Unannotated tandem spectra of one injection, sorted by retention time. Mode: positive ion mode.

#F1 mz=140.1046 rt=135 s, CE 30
- (98.9757,100)
- (116.9722,78)
- (140.1060,64)
- (116.9858,62)
- (111.0654,22)
- (97.0503,21)
- (134.9965,21)
- (92.1016,14)
- (57.9359,14)

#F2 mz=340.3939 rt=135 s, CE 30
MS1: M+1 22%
- (340.3932,100)
- (92.1039,22)
- (160.9545,6)
- (173.2975,6)
- (80.3761,5)

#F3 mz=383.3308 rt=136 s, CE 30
- (383.3293,100)
- (128.1075,46)
- (362.1469,37)
- (289.7326,32)
- (81.0706,31)
- (69.0381,27)

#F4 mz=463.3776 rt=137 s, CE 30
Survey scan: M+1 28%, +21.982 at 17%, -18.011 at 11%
- (92.1038,100)
- (59.0613,81)
- (420.7435,39)
- (56.5274,29)
- (64.7327,29)

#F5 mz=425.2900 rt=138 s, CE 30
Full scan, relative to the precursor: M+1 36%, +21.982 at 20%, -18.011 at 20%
- (92.1016,100)
- (279.1080,52)
- (315.1765,49)
- (211.0457,48)
- (383.2411,40)
- (59.0613,38)
- (416.9073,37)
- (58.9947,28)
- (59.9552,27)

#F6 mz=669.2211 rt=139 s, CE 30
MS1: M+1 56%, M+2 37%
- (59.0612,100)
- (92.1024,6)
- (243.0244,4)
- (457.7807,3)
- (309.8768,3)
- (360.8685,3)

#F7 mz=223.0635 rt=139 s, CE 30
- (149.0233,100)
- (92.1046,58)
- (107.0498,31)

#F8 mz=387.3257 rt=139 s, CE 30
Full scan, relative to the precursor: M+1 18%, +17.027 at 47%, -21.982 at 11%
- (59.0612,100)
- (276.9779,53)
- (101.0571,50)
- (71.0055,47)
- (51.0349,45)
- (73.9164,45)
- (61.9881,41)

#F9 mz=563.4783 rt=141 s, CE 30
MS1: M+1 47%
- (59.0611,100)
- (282.2791,92)
- (311.3063,57)
- (92.1013,54)
- (146.1329,41)
- (242.9902,41)
- (327.2821,40)
- (207.8144,40)
- (211.9718,39)
- (175.2192,33)
- (240.9520,33)
- (121.8435,30)

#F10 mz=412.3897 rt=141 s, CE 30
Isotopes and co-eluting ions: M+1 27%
- (59.0612,100)
- (92.1031,39)
- (276.1198,18)
- (382.6687,18)
- (112.9360,16)
- (64.0868,14)

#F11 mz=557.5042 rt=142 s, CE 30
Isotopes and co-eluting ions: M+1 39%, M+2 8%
- (309.3261,100)
- (137.0597,17)
- (57.0708,11)
- (175.1119,8)
- (92.1027,4)
- (59.0613,4)
- (141.1145,2)
- (246.7693,2)
- (173.0965,2)
- (309.3541,2)

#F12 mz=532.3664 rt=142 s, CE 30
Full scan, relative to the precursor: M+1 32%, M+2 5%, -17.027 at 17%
- (59.0613,100)
- (92.1013,8)
- (92.1064,6)
- (439.7496,4)
- (150.9849,4)
- (384.1849,4)
- (83.9371,3)

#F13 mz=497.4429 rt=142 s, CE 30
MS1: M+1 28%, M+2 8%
- (59.0612,100)
- (187.9207,5)
- (92.1015,5)
- (78.9277,4)
- (106.9541,3)

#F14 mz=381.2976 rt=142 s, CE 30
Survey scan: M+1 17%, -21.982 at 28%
- (381.2978,100)
- (92.1034,58)
- (240.8303,26)
- (127.9009,25)
- (59.0615,24)
- (63.0511,23)

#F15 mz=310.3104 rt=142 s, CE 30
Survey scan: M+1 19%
- (310.3091,100)
- (83.0861,52)
- (111.0809,52)
- (53.9670,50)
- (159.0864,49)

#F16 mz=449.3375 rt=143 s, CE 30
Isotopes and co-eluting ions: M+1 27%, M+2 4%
- (59.0612,100)
- (361.2778,8)
- (179.1038,4)
- (137.1026,4)
- (75.8795,4)
- (92.1026,4)
- (83.8766,4)
- (56.0867,4)

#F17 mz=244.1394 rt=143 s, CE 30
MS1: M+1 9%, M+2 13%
- (161.0656,100)
- (119.0191,96)
- (142.0348,72)
- (179.0759,48)
- (101.0086,28)
- (137.0296,25)
- (160.0453,17)
- (101.9500,9)
- (92.1021,9)
- (124.0241,8)
- (195.0573,5)

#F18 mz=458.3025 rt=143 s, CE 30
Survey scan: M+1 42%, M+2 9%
- (192.0413,100)
- (174.0312,43)
- (59.0612,38)
- (92.1061,36)
- (175.0149,28)
- (92.1002,28)
- (133.0042,19)
- (177.9636,17)
- (89.8995,15)
- (126.8423,15)

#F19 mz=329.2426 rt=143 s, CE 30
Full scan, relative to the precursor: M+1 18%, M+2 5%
- (92.1060,100)
- (92.1001,76)
- (329.2422,48)
- (99.0374,44)
- (62.0752,42)
- (59.0610,41)
- (67.0366,39)
- (76.0288,38)
- (62.0191,34)

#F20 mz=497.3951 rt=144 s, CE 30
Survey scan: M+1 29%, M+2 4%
- (59.0612,100)
- (266.7453,7)
- (310.1624,7)
- (127.1281,6)
- (302.0524,6)
- (185.0206,6)
- (57.0865,5)

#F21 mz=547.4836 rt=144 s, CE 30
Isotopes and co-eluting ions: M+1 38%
- (282.2789,100)
- (299.3053,41)
- (137.0596,35)
- (57.0707,25)
- (92.1039,23)
- (175.1121,20)
- (59.0612,9)
- (471.9898,7)
- (191.2253,7)
- (475.4911,6)
- (88.0359,6)

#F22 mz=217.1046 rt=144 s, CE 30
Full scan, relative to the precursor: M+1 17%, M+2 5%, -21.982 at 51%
- (217.1048,100)
- (92.1029,20)
- (114.0914,7)
- (137.6736,6)
- (76.7908,5)
- (55.2026,4)

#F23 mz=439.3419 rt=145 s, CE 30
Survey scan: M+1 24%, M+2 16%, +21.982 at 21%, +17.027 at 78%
- (92.1044,100)
- (439.3366,47)
- (59.0611,47)
- (148.8801,24)
- (239.2472,21)
- (311.8740,20)
- (147.8362,20)
- (156.8308,19)

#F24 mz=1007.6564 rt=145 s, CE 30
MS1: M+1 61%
- (92.1054,100)
- (183.8341,97)
- (613.7089,95)
- (301.1271,91)
- (332.1762,90)
- (569.3217,88)
- (192.9623,86)
- (266.1177,85)
- (114.1152,84)

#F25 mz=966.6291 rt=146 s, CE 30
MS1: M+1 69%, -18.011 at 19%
- (219.1010,100)
- (275.1644,79)
- (163.1116,56)
- (625.9858,56)
- (237.7459,55)
- (402.8185,55)

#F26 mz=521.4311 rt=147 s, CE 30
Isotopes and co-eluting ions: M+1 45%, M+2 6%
- (59.0612,100)
- (92.1057,14)
- (92.0995,9)
- (419.1123,6)
- (90.0936,5)
- (61.0054,4)
- (64.0433,4)

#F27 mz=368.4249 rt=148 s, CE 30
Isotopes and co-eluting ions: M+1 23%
- (368.4243,100)
- (144.4721,3)
- (92.1033,3)
- (86.4683,3)
- (163.3587,3)
- (97.7247,2)
- (118.6491,2)
- (175.3054,2)
- (74.6281,2)
- (101.3738,2)
- (66.1061,2)
- (56.6654,2)
- (97.7181,2)
- (55.5793,2)
- (51.5181,2)

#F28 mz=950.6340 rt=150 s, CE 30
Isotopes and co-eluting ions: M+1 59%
- (259.1691,100)
- (221.1163,9)
- (691.3431,8)
- (203.1063,7)
- (85.0288,6)
- (543.2953,6)
- (92.1025,5)
- (163.1113,5)
- (747.3964,5)
- (451.8075,5)
- (581.5588,4)
- (599.3594,4)
- (570.9591,4)
- (676.1810,4)
- (713.4598,4)
- (440.8382,4)
- (124.1406,4)
- (182.8932,4)

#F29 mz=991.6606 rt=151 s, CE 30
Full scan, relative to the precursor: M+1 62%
- (92.1029,100)
- (390.9990,79)
- (933.9467,77)
- (378.0233,75)
- (229.0599,73)
- (113.1209,61)
- (109.8755,58)

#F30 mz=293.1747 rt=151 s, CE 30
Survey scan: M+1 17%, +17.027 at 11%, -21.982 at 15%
- (293.1731,100)
- (92.1012,26)
- (237.1119,25)
- (93.1255,19)
- (84.0190,16)
- (82.9184,15)

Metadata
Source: Homo sapiens
Instrument: Thermo Q Exactive Orbitrap
Extract: MeOH:MeCN:H2O (5:3:2)
Method: lipidomics, positive mode
Material: cultured CD34+-derived reticulocytes
Dataset: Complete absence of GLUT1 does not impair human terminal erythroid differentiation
